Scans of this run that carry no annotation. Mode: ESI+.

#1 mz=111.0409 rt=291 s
<peaks>
75.9461;46,
79.0184;96,
88.0249;100,
91.0300;80,
96.0077;45,
97.0266;63
</peaks>

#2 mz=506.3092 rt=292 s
<peaks>
103.0759;9,
147.1032;7,
151.0973;6,
161.1187;10,
230.1614;6,
234.7523;5,
267.1728;4,
398.8506;5,
448.2170;5,
498.5186;5,
503.3011;12,
504.3048;4,
504.6173;6,
506.3065;100
</peaks>

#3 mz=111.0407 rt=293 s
<peaks>
74.9670;12,
79.0184;30,
88.0241;100,
92.9407;16,
97.0303;99,
99.0129;38
</peaks>

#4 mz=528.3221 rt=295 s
<peaks>
89.0609;9,
117.0920;15,
147.1094;15,
226.1026;9,
254.1364;10,
258.1452;9,
284.1782;9,
441.5000;8,
467.2293;9,
481.8286;8,
498.4921;9,
526.1852;9,
526.3423;11,
528.3234;100
</peaks>

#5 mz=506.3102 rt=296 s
<peaks>
167.0444;69,
191.1281;64,
276.8741;75,
288.2049;69,
315.1220;100,
341.9237;78,
345.0662;64,
370.8809;66,
382.1053;84,
395.4833;71,
429.3406;71,
440.1758;69,
450.8401;75,
452.2610;64
</peaks>

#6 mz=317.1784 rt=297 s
<peaks>
156.0817;25,
202.8737;21,
224.8967;23,
232.9492;26,
239.9450;31,
250.0578;23,
252.8774;21,
260.9117;31,
269.9252;26,
299.1653;100,
300.1596;22,
301.2221;22,
308.9035;31,
309.9010;28
</peaks>

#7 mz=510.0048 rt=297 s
<peaks>
235.1402;27,
338.8952;23,
353.0522;24,
380.1960;28,
387.1805;23,
442.5098;33,
471.0905;23,
488.7249;23,
488.8132;26,
498.4945;52,
499.4891;22,
501.8920;27,
507.1198;23,
507.4979;100
</peaks>

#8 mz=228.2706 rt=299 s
<peaks>
228.2688;100
</peaks>

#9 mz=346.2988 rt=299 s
<peaks>
88.0766;6,
134.0836;10,
204.0587;2,
215.8894;2,
240.0824;3,
256.2710;2,
272.8780;2,
287.1960;3,
302.2660;2,
306.1735;3,
308.9106;3,
316.9077;3,
336.0276;3,
346.2949;100
</peaks>

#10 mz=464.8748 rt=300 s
<peaks>
215.8896;40,
245.9092;29,
316.8317;30,
319.3430;40,
323.8429;36,
339.1540;36,
368.8769;100,
369.8938;34,
374.8181;33,
412.8769;37,
428.8519;65,
446.8575;70,
447.8621;38,
448.8581;43
</peaks>

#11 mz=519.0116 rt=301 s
<peaks>
262.9122;25,
360.3669;24,
363.2137;30,
378.9672;25,
395.4869;26,
464.2143;33,
477.1437;25,
498.4940;63,
499.0011;31,
504.7800;26,
507.5016;100,
509.8027;40,
513.7858;31,
517.2970;64
</peaks>

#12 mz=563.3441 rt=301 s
<peaks>
262.1645;14,
285.8286;13,
314.3774;12,
337.8184;12,
350.4104;14,
359.0091;11,
402.8030;12,
467.8250;11,
496.7286;11,
502.7472;15,
538.1104;12,
561.3475;12,
561.6351;12,
563.3441;100
</peaks>

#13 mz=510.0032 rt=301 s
<peaks>
147.1035;22,
149.9385;23,
177.1031;22,
247.9370;23,
272.8875;27,
317.1477;20,
329.8719;20,
341.9310;23,
353.1015;22,
448.8185;22,
498.4925;42,
506.8208;26,
507.2885;22,
507.4970;100
</peaks>

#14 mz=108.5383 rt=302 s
<peaks>
90.9446;43,
98.5102;100,
99.5297;42
</peaks>

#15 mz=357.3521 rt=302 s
<peaks>
157.0811;11,
183.0342;11,
237.1071;10,
284.2147;12,
284.2587;100,
285.2594;20,
298.2702;12,
305.1877;13,
308.9107;25,
318.9244;16,
327.9038;11,
328.3599;13,
338.9125;14,
355.3034;11
</peaks>

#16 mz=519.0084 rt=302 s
<peaks>
117.0936;22,
150.9721;20,
173.1191;21,
179.1273;18,
209.1414;25,
273.1433;17,
349.9749;19,
453.1727;19,
462.4363;18,
498.4879;46,
507.4968;100,
507.9947;22,
510.0036;24,
517.3143;46
</peaks>

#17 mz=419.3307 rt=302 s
<peaks>
203.0561;4,
259.2056;3,
270.1407;4,
293.1325;4,
316.2623;100,
317.2669;23,
330.3835;4,
350.8690;4,
373.8644;4,
375.8667;4,
390.8160;4,
390.8730;4,
417.2589;5,
419.3255;29
</peaks>

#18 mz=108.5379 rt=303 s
<peaks>
82.0227;50,
88.0230;100,
89.9434;50,
97.0281;60,
99.8573;8,
100.0379;6
</peaks>

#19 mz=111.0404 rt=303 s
<peaks>
74.9746;18,
79.0169;41,
88.0221;100,
91.0235;39,
99.0134;57,
102.0336;48,
105.0164;41
</peaks>

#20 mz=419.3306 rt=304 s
<peaks>
103.0790;4,
316.2639;100,
317.2644;25,
318.2659;3,
363.1798;3,
417.2458;4,
419.3278;22
</peaks>

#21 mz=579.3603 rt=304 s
<peaks>
103.0745;6,
117.0925;3,
363.2116;2,
447.2560;2,
466.2695;2,
488.8255;3,
505.3108;2,
508.2288;2,
552.3879;2,
572.6644;2,
576.3518;4,
576.8738;9,
577.3522;4,
579.3529;100
</peaks>

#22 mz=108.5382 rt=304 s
<peaks>
79.0212;41,
88.0242;100,
89.9624;67,
97.0327;54,
101.1323;7,
105.0114;48
</peaks>

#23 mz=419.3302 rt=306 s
<peaks>
111.0584;4,
191.1482;5,
301.9055;4,
306.8454;4,
316.2650;100,
317.2658;21,
318.2775;5,
329.8876;4,
335.1496;5,
359.8629;4,
369.4038;4,
370.2081;4,
377.3818;5,
419.3250;18
</peaks>

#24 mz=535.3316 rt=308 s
<peaks>
117.0959;23,
129.0920;11,
177.1235;17,
244.9085;20,
246.1423;11,
255.2002;14,
256.7709;11,
262.9166;14,
339.8497;23,
344.8242;21,
401.7554;13,
435.2392;11,
435.8226;13,
535.3270;100
</peaks>

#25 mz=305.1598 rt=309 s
<peaks>
161.1419;7,
195.9437;6,
220.1062;8,
222.0874;8,
235.9030;10,
237.0779;6,
253.1321;8,
264.1351;8,
266.9462;6,
276.9246;7,
290.9215;6,
298.1584;8,
300.0893;7,
305.1583;100
</peaks>

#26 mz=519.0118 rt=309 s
<peaks>
109.1032;40,
251.8994;39,
266.8953;38,
332.3599;38,
341.8917;56,
358.1331;42,
384.7394;42,
431.9836;44,
446.1639;45,
464.1080;45,
482.3923;39,
483.4881;39,
507.4553;47,
507.4926;100
</peaks>

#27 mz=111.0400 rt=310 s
<peaks>
74.9783;49,
79.0165;80,
87.0025;52,
88.0246;100,
91.8772;13,
97.0293;82,
108.0233;48
</peaks>

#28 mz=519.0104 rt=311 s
<peaks>
323.1581;27,
340.9268;27,
377.8857;25,
380.3848;25,
399.2169;27,
430.4895;29,
442.4915;27,
493.2978;26,
498.4992;100,
498.9852;29,
507.4945;86,
515.9713;25,
516.3060;27,
517.3109;45
</peaks>

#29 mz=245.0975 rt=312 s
<peaks>
135.0807;32,
155.0051;11,
169.0497;12,
170.0614;11,
177.0923;11,
178.0560;27,
182.0806;14,
182.9819;10,
223.1579;13,
228.1015;10,
228.9611;10,
236.0873;10,
243.0942;14,
245.0977;100
</peaks>

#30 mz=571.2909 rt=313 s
<peaks>
103.0745;12,
199.0954;8,
199.1743;9,
276.1095;7,
307.3357;7,
323.8529;7,
394.2039;7,
401.7550;7,
437.1916;100,
438.1956;36,
439.2059;7,
497.1182;7,
506.8080;7,
554.1212;7
</peaks>

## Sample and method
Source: Homo sapiens
MS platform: maXis
Preparation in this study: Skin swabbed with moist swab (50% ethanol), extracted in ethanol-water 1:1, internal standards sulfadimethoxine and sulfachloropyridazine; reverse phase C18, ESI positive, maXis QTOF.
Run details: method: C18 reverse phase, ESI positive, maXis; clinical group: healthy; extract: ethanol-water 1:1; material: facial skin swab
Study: Shiseido skin samples
Tags: skin, beauty products
